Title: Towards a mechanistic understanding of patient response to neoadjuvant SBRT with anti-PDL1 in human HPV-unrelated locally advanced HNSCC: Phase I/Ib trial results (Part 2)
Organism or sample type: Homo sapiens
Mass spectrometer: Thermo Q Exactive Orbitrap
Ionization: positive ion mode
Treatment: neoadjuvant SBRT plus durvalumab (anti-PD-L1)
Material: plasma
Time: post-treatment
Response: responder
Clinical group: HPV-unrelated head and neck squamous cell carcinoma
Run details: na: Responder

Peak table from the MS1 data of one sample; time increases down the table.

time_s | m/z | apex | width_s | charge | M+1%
126 | 415.211 | 3.6e5 | 2 | 1 | 29
126 | 437.193 | 1.3e5 | 2 | 1 | 26
126 | 453.167 | 5.3e4 | 2 | - | -
126 | 460.268 | 5.0e4 | 2 | - | -
126 | 872.519 | 1.7e4 | 8 | - | -
126 | 340.357 | 1.6e4 | 3 | - | -
126 | 281.138 | 1.5e4 | 3 | - | -
126 | 241.227 | 1.4e4 | 2 | - | -
126 | 299.182 | 1.4e4 | 1 | - | -
126 | 294.227 | 1.0e4 | 2 | - | -
126 | 366.373 | 9.1e3 | 3 | - | -
126 | 102.947 | 3.9e3 | 3 | - | -
127 | 113.071 | 5.7e4 | 3 | - | -
127 | 119.085 | 1.4e4 | 2 | - | -
127 | 125.071 | 7.6e3 | 5 | - | -
127 | 86.096 | 5.2e3 | 2 | - | -
127 | 84.081 | 1.1e5 | 1 | - | -
127 | 314.268 | 7.3e3 | 2 | - | -
128 | 186.008 | 2.5e4 | 2 | - | -
128 | 296.258 | 9.1e3 | 4 | - | -
128 | 336.250 | 7.9e3 | 2 | - | -
129 | 212.201 | 6.8e4 | 1 | - | -
129 | 144.923 | 9.0e3 | 2 | - | -
130 | 113.071 | 5.5e4 | 1 | - | -
130 | 81.045 | 4.1e4 | 2 | - | -
130 | 821.493 | 2.1e4 | 9 | - | -
130 | 284.330 | 1.9e4 | 3 | - | -
130 | 129.958 | 2.6e4 | 7 | - | -
130 | 146.929 | 1.3e4 | 4 | - | -
131 | 145.032 | 2.2e4 | 4 | - | -
131 | 144.931 | 2.0e4 | 3 | - | -
131 | 145.018 | 1.9e4 | 3 | - | -
131 | 212.969 | 8.7e3 | 2 | - | -
133 | 144.838 | 2.4e4 | 4 | - | -
133 | 252.909 | 1.6e4 | 6 | - | -
133 | 281.164 | 2.8e4 | 2 | - | -
134 | 145.023 | 3.1e4 | 2 | - | -
134 | 832.581 | 1.2e4 | 4 | - | -
135 | 280.263 | 7.4e4 | 4 | - | -
135 | 320.255 | 3.5e4 | 3 | - | -
135 | 144.934 | 2.0e4 | 2 | - | -
135 | 84.081 | 2.0e5 | 1 | - | -
135 | 113.071 | 1.9e5 | 2 | - | -
135 | 88.076 | 9.7e3 | 7 | - | -
136 | 188.007 | 2.2e4 | 3 | - | -
136 | 212.969 | 1.3e4 | 4 | - | -
136 | 221.870 | 9.8e3 | 2 | - | -
136 | 129.957 | 3.5e4 | 5 | - | -
136 | 133.960 | 2.4e4 | 13 | - | -
136 | 102.091 | 7.8e3 | 2 | - | -
136 | 104.959 | 7.5e4 | 19 | - | -
136 | 145.016 | 3.0e4 | 2 | - | -
136 | 145.041 | 2.0e4 | 8 | - | -
137 | 81.045 | 1.7e5 | 3 | - | -
137 | 84.064 | 1.3e5 | 1 | - | -
137 | 171.943 | 1.0e5 | 17 | - | -
137 | 173.941 | 4.7e4 | 15 | - | -
137 | 95.060 | 3.9e4 | 4 | - | -
137 | 97.076 | 2.8e4 | 5 | - | -
137 | 124.087 | 7.8e4 | 5 | - | -
137 | 296.258 | 2.7e4 | 3 | - | -
137 | 318.240 | 2.4e4 | 2 | - | -
137 | 102.947 | 9.0e3 | 2 | - | -
138 | 90.977 | 6.2e4 | 4 | - | -
138 | 145.126 | 3.3e4 | 7 | - | -
138 | 148.981 | 2.0e4 | 14 | - | -
138 | 171.993 | 2.0e4 | 4 | - | -
138 | 219.872 | 1.7e4 | 2 | - | -
138 | 705.581 | 1.4e4 | 3 | - | -
138 | 304.299 | 1.3e4 | 2 | - | -
138 | 74.096 | 5.9e4 | 4 | - | -
138 | 82.945 | 3.6e4 | 4 | - | -
138 | 144.930 | 2.3e4 | 6 | - | -
138 | 104.107 | 1.3e4 | 4 | - | -
138 | 144.941 | 2.9e4 | 3 | - | -
139 | 113.071 | 1.4e5 | 1 | - | -
139 | 254.907 | 1.2e4 | 12 | - | -
140 | 148.987 | 3.8e4 | 12 | - | -
140 | 820.490 | 3.5e4 | 9 | - | -
140 | 144.933 | 3.2e4 | 6 | - | -
140 | 145.032 | 3.1e4 | 7 | - | -
140 | 226.951 | 2.0e4 | 7 | - | -
140 | 147.028 | 1.4e4 | 2 | - | -
140 | 252.909 | 1.1e4 | 5 | - | -
140 | 338.341 | 1.1e4 | 2 | - | -
140 | 131.962 | 5.4e4 | 11 | - | -
140 | 131.956 | 1.8e4 | 15 | - | -
140 | 158.964 | 1.6e4 | 4 | - | -
140 | 212.969 | 1.5e4 | 3 | - | -
140 | 219.872 | 1.1e4 | 5 | - | -
140 | 766.571 | 9.3e3 | 1 | - | -
141 | 129.957 | 3.5e4 | 5 | - | -
141 | 145.030 | 2.8e4 | 7 | - | -
142 | 144.935 | 1.9e4 | 9 | - | -
142 | 113.071 | 1.2e5 | 2 | - | -
142 | 81.045 | 1.2e5 | 1 | - | -
142 | 186.008 | 3.2e4 | 12 | - | -
143 | 145.023 | 2.4e4 | 9 | - | -
143 | 144.930 | 2.4e4 | 3 | - | -
143 | 144.923 | 2.0e4 | 9 | - | -
